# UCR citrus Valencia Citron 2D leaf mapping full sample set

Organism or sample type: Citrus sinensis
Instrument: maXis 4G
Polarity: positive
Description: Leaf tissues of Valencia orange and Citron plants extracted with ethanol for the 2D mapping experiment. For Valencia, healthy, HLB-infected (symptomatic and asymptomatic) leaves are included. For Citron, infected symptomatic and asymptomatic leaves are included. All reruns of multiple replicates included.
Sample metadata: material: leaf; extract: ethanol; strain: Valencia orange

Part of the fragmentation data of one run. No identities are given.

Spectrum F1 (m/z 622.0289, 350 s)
[622.028, 9999]
[558.026, 1006]
[539.977, 615]
[532.746, 643]
[423.745, 670]
[421.032, 615]
[404.089, 670]
[385.062, 698]
[351.961, 670]
[331.962, 922]
[324.146, 1117]
[323.151, 4692]
[289.924, 643]
[277.915, 782]
[243.937, 1117]
[229.916, 782]
[211.930, 615]
[153.073, 726]

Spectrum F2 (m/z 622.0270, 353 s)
[540.006, 6428]
[469.541, 5238]
[457.300, 6428]
[390.382, 6664]
[309.950, 9999]
[306.954, 5000]
[294.944, 8096]
[292.931, 5238]
[290.927, 6187]
[287.941, 6905]
[279.066, 6187]
[265.005, 6187]
[258.908, 6187]
[250.904, 5474]
[219.087, 6428]
[193.983, 6187]
[168.060, 6905]
[164.955, 6187]

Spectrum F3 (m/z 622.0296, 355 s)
[622.023, 9999]
[577.385, 1167]
[525.260, 934]
[516.372, 778]
[492.905, 1517]
[492.143, 1012]
[404.884, 1167]
[336.988, 1167]
[333.948, 778]
[331.951, 1517]
[291.217, 934]
[246.916, 1478]
[245.938, 739]
[227.922, 895]
[177.048, 856]
[167.992, 1439]
[166.961, 895]
[158.946, 895]

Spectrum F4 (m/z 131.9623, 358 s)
[131.963, 1359]
[123.979, 732]
[123.960, 1150]
[121.966, 9999]
[110.021, 1150]
[107.945, 627]
[104.001, 767]
[97.009, 1359]
[89.963, 801]
[80.931, 1011]

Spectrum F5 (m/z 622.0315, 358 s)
[622.030, 9999]
[487.829, 823]
[457.991, 1137]
[393.966, 863]
[378.826, 1372]
[368.928, 941]
[351.965, 902]
[315.854, 941]
[310.941, 863]
[307.964, 863]
[295.945, 941]
[287.945, 1098]
[285.953, 784]
[272.951, 980]
[245.948, 1372]
[241.032, 941]
[187.979, 1020]
[131.973, 823]

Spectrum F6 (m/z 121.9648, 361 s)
[121.965, 9999]
[80.930, 727]

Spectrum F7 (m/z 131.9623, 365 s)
[131.959, 1250]
[122.033, 341]
[121.966, 9999]
[111.021, 682]
[103.953, 654]

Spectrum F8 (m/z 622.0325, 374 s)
[622.031, 9999]
[506.330, 865]
[495.994, 902]
[483.723, 752]
[433.167, 752]
[393.962, 1165]
[351.958, 752]
[331.951, 977]
[329.966, 865]
[311.048, 1015]
[290.926, 902]
[287.939, 1090]
[268.928, 940]
[251.098, 865]
[243.944, 902]
[232.954, 1428]
[228.935, 1241]
[164.957, 977]

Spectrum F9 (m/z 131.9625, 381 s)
[131.959, 3803]
[121.964, 9999]
[107.527, 1361]
[100.512, 1221]
[92.933, 798]

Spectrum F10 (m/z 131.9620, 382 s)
[131.962, 2126]
[121.965, 9999]
[107.944, 2164]
[98.941, 933]
[92.931, 746]

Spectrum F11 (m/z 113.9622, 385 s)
[113.963, 9999]
[111.026, 983]
[104.011, 1623]
[100.940, 1025]
[94.005, 983]
[91.999, 2435]
[91.001, 5087]
[90.946, 1153]
[84.925, 684]

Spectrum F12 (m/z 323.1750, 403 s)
[308.966, 636]
[296.893, 662]
[292.131, 763]
[287.057, 890]
[281.254, 814]
[279.126, 662]
[278.145, 788]
[275.077, 636]
[272.035, 611]
[268.115, 788]
[267.115, 3359]
[254.121, 865]
[239.117, 814]
[230.060, 763]
[162.134, 1450]
[161.132, 9999]
[161.099, 738]
[105.065, 814]

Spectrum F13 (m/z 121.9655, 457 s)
[121.965, 9999]
[112.967, 171]

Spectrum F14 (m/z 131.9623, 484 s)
[131.962, 1272]
[123.964, 1005]
[121.967, 9999]
[120.015, 220]
[113.964, 392]
[103.956, 675]
[97.995, 424]

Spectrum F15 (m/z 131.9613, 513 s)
[131.960, 2751]
[123.970, 639]
[123.950, 283]
[123.924, 197]
[123.083, 270]
[122.019, 332]
[121.965, 9999]
[121.942, 270]
[109.930, 356]
[107.942, 319]
[86.097, 184]

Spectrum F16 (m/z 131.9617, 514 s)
[131.961, 2973]
[123.965, 784]
[121.966, 9999]
[100.025, 385]

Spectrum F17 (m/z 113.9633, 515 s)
[113.963, 2551]
[100.003, 2654]
[94.003, 3164]
[90.995, 9999]
[90.947, 4184]
[82.992, 2041]
[81.994, 3264]

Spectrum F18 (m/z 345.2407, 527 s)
[345.240, 9999]
[343.221, 576]
[307.062, 939]
[300.864, 485]
[298.868, 515]
[297.867, 545]
[285.103, 666]
[282.856, 697]
[269.300, 666]
[264.844, 666]
[254.886, 485]
[194.864, 1030]
[158.982, 818]

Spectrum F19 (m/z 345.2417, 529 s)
[345.239, 9999]
[343.169, 560]
[321.888, 1343]
[301.127, 858]
[299.886, 784]
[291.122, 784]
[240.123, 671]
[236.860, 448]
[178.960, 1082]
[171.957, 485]
[114.961, 858]
[99.080, 597]
[81.070, 858]

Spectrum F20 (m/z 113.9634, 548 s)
[113.963, 2676]
[103.011, 9999]
[100.939, 3662]
[91.001, 5493]
[90.948, 6337]
[89.949, 3520]
[82.991, 3381]

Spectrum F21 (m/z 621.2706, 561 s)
[621.270, 9999]
[594.278, 241]
[593.270, 472]
[550.249, 220]
[549.250, 574]
[547.235, 665]
[534.229, 227]
[522.260, 217]
[521.256, 276]
[520.247, 217]
[519.237, 234]
[506.220, 252]
[474.206, 252]
[461.202, 269]
[447.221, 231]
[433.202, 357]
[419.199, 203]
[404.203, 224]

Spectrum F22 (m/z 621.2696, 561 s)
[621.271, 9999]
[593.267, 373]
[549.254, 231]
[548.252, 252]
[547.234, 804]
[533.992, 257]
[521.255, 426]
[520.242, 300]
[519.238, 231]
[475.208, 268]
[448.219, 236]
[446.204, 226]
[445.200, 310]
[433.201, 431]
[431.191, 215]
[419.189, 273]
[418.178, 352]
[389.172, 221]

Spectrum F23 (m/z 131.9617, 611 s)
[131.961, 2646]
[125.953, 159]
[123.963, 731]
[122.969, 333]
[121.966, 9999]
[119.014, 224]
[115.965, 173]
[111.018, 260]
[110.021, 202]
[107.938, 217]
[103.945, 152]
[97.010, 267]

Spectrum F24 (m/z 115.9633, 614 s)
[104.849, 1203]
[104.006, 3908]
[102.943, 2180]
[101.005, 1804]
[91.999, 9999]
[82.993, 4360]
[74.941, 1428]

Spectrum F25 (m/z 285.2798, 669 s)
[285.281, 9999]
[277.218, 374]
[247.241, 685]
[219.202, 1152]
[201.187, 748]
[191.159, 1090]
[163.052, 436]
[153.127, 841]
[143.107, 436]
[139.109, 841]
[110.104, 343]
[101.055, 623]
[99.082, 872]
[97.065, 934]
[89.057, 685]
[86.105, 716]

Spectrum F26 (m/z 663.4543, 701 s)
[663.452, 6386]
[608.399, 657]
[607.390, 2771]
[552.335, 2156]
[551.332, 3715]
[497.285, 1150]
[496.278, 2053]
[495.269, 9999]
[440.211, 718]
[439.206, 4785]
[439.130, 718]
[383.145, 4436]
[371.764, 718]
[363.171, 801]
[328.082, 1006]
[327.078, 3676]
[251.054, 1745]
[146.973, 657]

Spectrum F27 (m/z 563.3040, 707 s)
[563.305, 9999]
[536.293, 322]
[535.304, 559]
[535.267, 344]
[517.303, 272]
[507.278, 731]
[461.235, 1139]
[460.238, 408]
[448.230, 609]
[447.223, 1289]
[435.255, 659]
[434.247, 380]
[434.208, 330]
[433.202, 523]
[420.226, 251]
[419.221, 401]
[405.208, 795]
[305.180, 244]

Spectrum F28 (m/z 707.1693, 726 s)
[707.171, 9999]
[703.459, 459]
[374.107, 374]
[373.111, 676]
[357.069, 568]
[356.073, 447]
[346.897, 483]
[337.118, 374]
[329.163, 423]
[318.112, 326]
[301.065, 495]
[297.075, 362]
[281.051, 459]
[258.974, 338]
[225.041, 519]
[204.152, 399]
[172.091, 314]
[75.042, 326]

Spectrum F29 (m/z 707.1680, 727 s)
[707.171, 9999]
[692.597, 800]
[450.897, 727]
[447.115, 763]
[429.120, 873]
[374.110, 763]
[371.091, 727]
[361.052, 763]
[346.795, 836]
[343.022, 873]
[341.011, 800]
[318.922, 1055]
[300.065, 800]
[299.072, 1490]
[252.887, 909]
[190.999, 763]
[173.988, 945]
[150.052, 800]

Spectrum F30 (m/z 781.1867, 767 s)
[781.189, 9999]
[779.484, 631]
[765.508, 657]
[693.749, 757]
[653.466, 1237]
[606.922, 657]
[449.361, 606]
[373.094, 732]
[371.107, 985]
[359.023, 606]
[355.087, 682]
[301.055, 657]
[298.041, 606]
[297.082, 606]
[285.010, 606]
[246.970, 1010]
[207.029, 682]
[162.970, 757]

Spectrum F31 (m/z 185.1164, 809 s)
[185.117, 9999]
[179.984, 1666]
[173.979, 833]
[171.979, 666]
[164.968, 792]
[163.976, 1083]
[162.999, 917]
[162.973, 833]
[161.970, 3291]
[160.978, 1875]
[159.079, 709]
[156.983, 833]
[144.964, 1417]
[143.959, 1666]
[126.076, 666]
[117.942, 1125]
[114.953, 2333]
[87.980, 709]

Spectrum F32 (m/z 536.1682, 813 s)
[536.169, 5707]
[520.143, 2304]
[519.147, 2057]
[503.110, 1525]
[416.034, 1772]
[415.039, 4006]
[356.077, 1348]
[327.968, 1383]
[301.058, 2446]
[300.065, 3086]
[299.063, 9999]
[283.025, 1595]
[281.054, 4929]
[280.868, 1277]
[267.001, 2127]
[265.032, 1312]
[239.097, 2269]
[149.045, 3332]

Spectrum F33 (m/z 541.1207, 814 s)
[541.119, 9999]
[539.347, 842]
[539.153, 983]
[538.170, 1894]
[506.105, 1193]
[505.111, 947]
[477.255, 912]
[417.039, 772]
[408.996, 877]
[391.220, 842]
[328.964, 772]
[299.316, 1263]
[299.068, 1999]
[249.145, 983]
[239.099, 807]
[175.000, 1333]
[168.060, 1123]
[93.071, 772]

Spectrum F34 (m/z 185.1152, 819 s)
[185.116, 9999]
[172.987, 1027]
[163.992, 2363]
[163.968, 959]
[161.971, 3801]
[148.960, 1404]
[144.939, 719]
[143.956, 2123]
[143.117, 616]
[140.997, 856]
[137.100, 753]
[134.963, 685]
[133.969, 890]
[129.974, 1096]
[117.981, 651]
[116.970, 753]
[114.957, 1781]
[113.054, 890]

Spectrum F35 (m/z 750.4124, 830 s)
[712.384, 1931]
[711.383, 3662]
[710.390, 4189]
[710.305, 231]
[709.382, 9999]
[695.344, 687]
[694.371, 729]
[693.351, 693]
[655.306, 201]
[521.215, 225]
[488.151, 213]
[473.152, 213]
[431.117, 219]
[387.207, 189]
[332.152, 201]
[331.124, 302]
[219.104, 267]
[179.057, 207]

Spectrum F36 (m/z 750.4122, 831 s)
[750.420, 203]
[712.388, 1512]
[711.380, 3259]
[710.387, 4047]
[710.326, 332]
[709.385, 9999]
[695.343, 511]
[694.358, 431]
[693.346, 779]
[653.311, 228]
[487.190, 293]
[471.150, 372]
[387.205, 372]
[333.066, 273]
[331.144, 744]
[315.059, 407]
[219.093, 407]
[175.110, 228]

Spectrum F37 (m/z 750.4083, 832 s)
[750.413, 322]
[713.391, 366]
[712.386, 1332]
[711.383, 4314]
[710.386, 4834]
[709.382, 9999]
[696.357, 326]
[695.347, 359]
[694.358, 479]
[693.346, 629]
[677.327, 318]
[631.412, 213]
[487.188, 292]
[473.162, 206]
[471.146, 449]
[331.144, 292]
[219.097, 707]
[147.120, 187]

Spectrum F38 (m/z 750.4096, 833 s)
[712.386, 1778]
[711.388, 4069]
[710.386, 5117]
[709.384, 9999]
[695.354, 845]
[694.347, 980]
[693.357, 1454]
[677.315, 352]
[655.323, 352]
[653.318, 358]
[489.174, 419]
[487.182, 663]
[472.155, 324]
[471.164, 473]
[387.216, 412]
[255.112, 365]
[219.116, 331]
[219.091, 379]

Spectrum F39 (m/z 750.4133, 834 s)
[712.383, 2141]
[711.383, 4099]
[710.387, 5595]
[709.385, 9999]
[696.366, 337]
[695.356, 953]
[694.358, 1027]
[693.349, 2265]
[505.197, 594]
[489.177, 388]
[487.186, 755]
[472.156, 425]
[471.156, 410]
[387.202, 440]
[331.150, 565]
[251.092, 337]
[219.096, 499]
[205.075, 359]

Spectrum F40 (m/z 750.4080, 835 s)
[713.390, 594]
[712.382, 1127]
[711.385, 4326]
[710.389, 4851]
[709.384, 9999]
[695.350, 845]
[694.344, 648]
[693.346, 1866]
[637.283, 381]
[491.203, 350]
[489.205, 373]
[489.164, 358]
[488.140, 388]
[487.182, 381]
[473.166, 366]
[387.213, 693]
[331.145, 640]
[219.094, 746]

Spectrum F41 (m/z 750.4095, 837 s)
[712.394, 1443]
[711.382, 4990]
[710.388, 4509]
[709.385, 9999]
[695.338, 621]
[694.350, 1483]
[693.355, 2846]
[677.316, 601]
[522.237, 1122]
[450.159, 662]
[447.148, 662]
[387.218, 1042]
[331.133, 762]
[331.074, 601]
[299.028, 1262]
[263.169, 581]
[237.107, 742]
[213.041, 601]

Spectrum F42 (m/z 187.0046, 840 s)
[174.964, 893]
[172.985, 982]
[165.988, 669]
[164.988, 848]
[163.985, 9999]
[162.991, 2187]
[160.954, 1116]
[150.956, 1205]
[145.960, 1027]
[124.961, 937]
[117.964, 1250]
[116.968, 714]

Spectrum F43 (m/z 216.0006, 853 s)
[193.001, 703]
[192.924, 703]
[179.983, 1016]
[178.087, 820]
[174.107, 508]
[173.988, 9999]
[164.040, 976]
[160.958, 859]
[148.087, 1094]
[145.976, 703]
[90.981, 2109]
[87.976, 2031]

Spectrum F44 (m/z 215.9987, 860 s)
[216.001, 2342]
[203.000, 1171]
[201.100, 856]
[193.002, 1937]
[191.931, 1351]
[181.983, 1081]
[174.987, 586]
[173.990, 9999]
[163.124, 496]
[140.977, 946]
[90.972, 1126]
[87.972, 1577]
[80.948, 1126]

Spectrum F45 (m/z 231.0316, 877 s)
[231.033, 2651]
[219.012, 606]
[216.015, 606]
[207.871, 530]
[192.006, 795]
[189.019, 682]
[186.011, 1061]
[173.988, 1212]
[172.983, 1477]
[171.993, 9999]
[159.977, 833]
[158.968, 1288]
[150.975, 2500]
[148.974, 4470]
[148.085, 757]
[139.005, 720]

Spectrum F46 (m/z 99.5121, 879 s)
[98.007, 3857]
[97.009, 9999]
[91.006, 983]
[89.002, 909]
[88.005, 5283]
[79.000, 884]
[76.933, 393]
[74.938, 762]

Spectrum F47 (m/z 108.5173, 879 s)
[98.013, 9999]
[97.010, 483]
[80.941, 793]

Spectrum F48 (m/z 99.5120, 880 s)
[98.007, 2700]
[97.009, 6288]
[89.003, 1505]
[88.004, 9999]
[83.996, 660]
[78.998, 1691]
[74.937, 701]

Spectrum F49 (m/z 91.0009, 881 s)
[89.002, 5502]
[88.004, 9999]
[87.006, 322]
[84.981, 518]
[83.996, 308]
[82.925, 350]
[79.997, 784]
[79.000, 4538]

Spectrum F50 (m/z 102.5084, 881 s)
[101.003, 723]
[100.005, 3764]
[97.029, 1175]
[94.000, 1295]
[93.003, 903]
[92.007, 1295]
[91.998, 1326]
[91.000, 9999]
[88.020, 3523]
[81.996, 2861]
[79.069, 422]
[79.018, 2500]
[78.996, 723]

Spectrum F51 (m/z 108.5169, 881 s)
[98.949, 1545]
[98.014, 2661]
[97.010, 1202]
[96.009, 2060]
[90.948, 1116]
[89.951, 1159]
[87.003, 9999]
[86.005, 1288]
[85.007, 901]
[77.998, 1116]

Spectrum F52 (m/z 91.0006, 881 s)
[90.999, 595]
[89.001, 2445]
[88.120, 705]
[88.003, 9999]
[83.997, 639]
[81.993, 661]
[80.993, 529]
[78.996, 837]

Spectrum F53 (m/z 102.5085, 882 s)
[100.033, 483]
[100.005, 1051]
[99.024, 312]
[99.007, 412]
[97.028, 3564]
[92.999, 1080]
[92.003, 469]
[91.000, 3210]
[89.024, 355]
[88.022, 9999]
[84.958, 298]
[84.939, 355]
[81.994, 312]
[80.017, 497]
[79.017, 5424]

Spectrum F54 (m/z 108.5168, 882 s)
[100.118, 330]
[99.945, 1295]
[98.944, 2148]
[98.013, 1350]
[97.030, 799]
[96.999, 606]
[96.084, 688]
[96.007, 2783]
[87.004, 9999]
[86.007, 964]
[80.934, 468]
[78.001, 1543]

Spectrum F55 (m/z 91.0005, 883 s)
[89.001, 1749]
[88.003, 9999]
[87.003, 1466]
[80.937, 567]
[79.996, 969]
[79.018, 709]
[78.998, 3427]
[74.970, 331]

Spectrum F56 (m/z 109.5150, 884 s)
[99.945, 523]
[99.012, 1056]
[98.009, 327]
[97.103, 355]
[97.026, 626]
[97.010, 1383]
[96.993, 327]
[96.009, 4253]
[94.132, 346]
[90.947, 710]
[88.023, 682]
[88.005, 1542]
[87.004, 9999]
[86.007, 1252]
[82.997, 1345]
[78.998, 551]
[77.999, 1514]
[77.003, 617]

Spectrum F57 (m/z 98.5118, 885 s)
[97.008, 1642]
[96.009, 8998]
[90.942, 577]
[88.104, 456]
[88.089, 334]
[88.005, 1489]
[87.003, 9999]
[86.006, 1064]
[83.993, 669]
[80.937, 729]
[77.997, 2766]

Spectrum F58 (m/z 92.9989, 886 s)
[91.001, 9999]
[89.995, 727]
[81.995, 1424]
[80.996, 785]
[75.945, 668]

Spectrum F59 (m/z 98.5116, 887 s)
[97.006, 2084]
[96.009, 7167]
[95.009, 1250]
[94.886, 1583]
[90.944, 750]
[89.942, 2208]
[88.026, 3957]
[87.004, 9999]
[86.006, 2583]
[82.996, 1125]
[77.997, 6249]
[77.002, 1208]

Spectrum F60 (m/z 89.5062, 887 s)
[88.002, 196]
[87.053, 202]
[87.003, 9999]
[86.007, 761]
[82.997, 398]
[78.000, 1389]
